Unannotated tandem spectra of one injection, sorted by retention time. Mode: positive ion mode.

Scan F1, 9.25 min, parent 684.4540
115.077:22
365.133:22
632.440:33
661.448:61
661.962:40
680.946:240
681.441:159
681.551:30
681.947:80
682.936:20
684.453:1000

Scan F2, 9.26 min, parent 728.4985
724.970:8
725.499:21
725.831:16
726.165:8
728.498:1000

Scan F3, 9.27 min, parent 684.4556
117.093:28
661.447:52
661.947:35
662.456:36
680.943:192
681.443:167
681.941:43
684.455:1000

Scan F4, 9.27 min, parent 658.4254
133.087:40
184.890:66
463.243:49
655.430:60
658.430:1000

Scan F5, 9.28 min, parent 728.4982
337.107:40
338.108:7
725.497:11
725.833:12
726.162:12
726.499:8
728.498:1000

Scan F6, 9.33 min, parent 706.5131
86.098:41
87.047:56
108.088:105
115.077:106
117.092:120
157.124:48
175.133:84
176.137:42
184.076:1000
185.077:37
233.180:44
365.137:82
703.468:40
704.578:33

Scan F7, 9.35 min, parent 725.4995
337.106:125
542.492:73
611.271:122
666.474:74
668.344:120
706.154:71
706.473:71
723.397:878
725.498:1000

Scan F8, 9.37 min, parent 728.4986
184.075:13
337.108:13
666.483:11
706.842:11
725.169:12
725.400:24
725.493:106
725.832:135
725.996:11
726.167:105
726.501:70
726.825:29
726.986:30
728.498:1000

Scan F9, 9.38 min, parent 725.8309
337.107:59
361.279:90
593.316:58
611.256:59
621.313:84
666.481:75
723.388:233
723.516:62
725.833:1000

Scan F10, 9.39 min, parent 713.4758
115.077:48
117.092:26
137.108:21
389.253:23
445.282:32
447.293:39
505.335:23
561.360:21
575.501:22
659.437:24
679.463:25
690.471:96
690.986:39
713.475:1000

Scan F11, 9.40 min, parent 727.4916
337.109:68
361.270:40
542.493:38
543.506:36
685.435:30
706.149:27
724.404:36
724.822:91
725.165:125
725.389:27
725.496:594
725.829:685
727.491:1000

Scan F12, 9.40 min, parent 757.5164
184.076:52
365.139:13
706.475:12
755.567:11
757.520:1000

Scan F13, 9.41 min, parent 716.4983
184.076:29
387.236:25
409.269:30
438.290:34
445.282:29
525.351:32
661.441:26
661.944:28
690.474:83
690.973:61
713.475:1000
713.977:920
714.478:383
714.982:131

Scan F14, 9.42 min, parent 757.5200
80.951:7
184.076:22
757.520:1000

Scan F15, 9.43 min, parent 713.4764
87.049:16
115.076:21
137.108:20
157.124:20
387.242:21
389.260:18
445.277:14
447.291:15
467.311:14
505.335:22
679.457:24
690.471:60
690.977:21
713.475:1000

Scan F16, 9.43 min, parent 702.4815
99.084:40
117.094:39
125.002:75
157.107:44
175.137:37
184.076:1000
365.141:44
409.274:81
409.773:37
438.293:45
447.297:34
563.380:43
699.463:45
700.485:38

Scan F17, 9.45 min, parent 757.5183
117.093:7
184.074:7
757.519:1000

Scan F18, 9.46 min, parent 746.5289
117.093:671
157.105:550
175.134:679
186.124:269
233.177:299
313.202:356
331.212:265
389.255:832
447.294:1000
505.336:842
563.379:755
621.421:443
679.459:530
737.500:356

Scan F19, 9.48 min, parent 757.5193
184.076:6
757.519:1000

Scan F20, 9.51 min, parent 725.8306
337.102:38
365.138:20
542.489:31
667.490:23
725.830:1000

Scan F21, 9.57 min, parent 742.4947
115.078:56
117.094:85
311.187:42
389.250:69
445.281:75
503.324:74
505.341:48
561.358:65
621.420:45
677.449:44
719.497:66
719.988:41
737.504:85
742.496:1000

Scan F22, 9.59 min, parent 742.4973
115.077:27
284.814:22
387.231:14
389.257:23
505.335:14
561.370:14
719.496:25
719.993:38
725.488:15
726.154:17
740.570:21
742.494:1000

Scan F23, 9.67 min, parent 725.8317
80.952:13
284.815:11
496.326:14
585.523:32
725.831:1000

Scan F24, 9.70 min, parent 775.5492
115.077:433
117.093:879
157.123:361
175.135:573
186.125:410
233.177:365
389.253:764
447.296:1000
503.324:354
505.336:933
563.378:700
621.421:666
679.463:706
737.500:446

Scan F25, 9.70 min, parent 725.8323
263.136:9
467.305:8
505.337:9
585.522:37
725.831:1000

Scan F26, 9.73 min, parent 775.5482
115.077:470
117.093:738
175.134:514
313.202:363
389.253:560
445.283:305
447.295:1000
505.336:755
563.376:589
621.419:471
679.461:453
737.508:378
772.021:357
772.520:325

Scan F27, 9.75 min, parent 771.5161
115.077:80
117.093:169
175.136:130
331.215:106
387.235:77
389.252:122
445.279:75
447.292:161
505.335:167
563.374:95
621.421:147
679.463:108
737.501:82
771.517:1000

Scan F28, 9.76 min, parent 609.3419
197.082:40
607.275:41
607.322:355
609.343:1000

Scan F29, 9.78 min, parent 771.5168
115.077:39
117.093:33
175.135:19
186.125:17
387.237:18
389.254:32
447.300:25
503.310:20
505.334:28
563.374:28
621.417:30
748.512:20
749.017:31
771.516:1000

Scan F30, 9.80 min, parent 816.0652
726.166:9
786.540:13
814.550:34
816.063:1000

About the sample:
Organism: Homo sapiens
Mass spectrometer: maXis
Method: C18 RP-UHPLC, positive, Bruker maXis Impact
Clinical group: pregnant
Material: vaginal swab
Treatment: before probiotic supplement
Data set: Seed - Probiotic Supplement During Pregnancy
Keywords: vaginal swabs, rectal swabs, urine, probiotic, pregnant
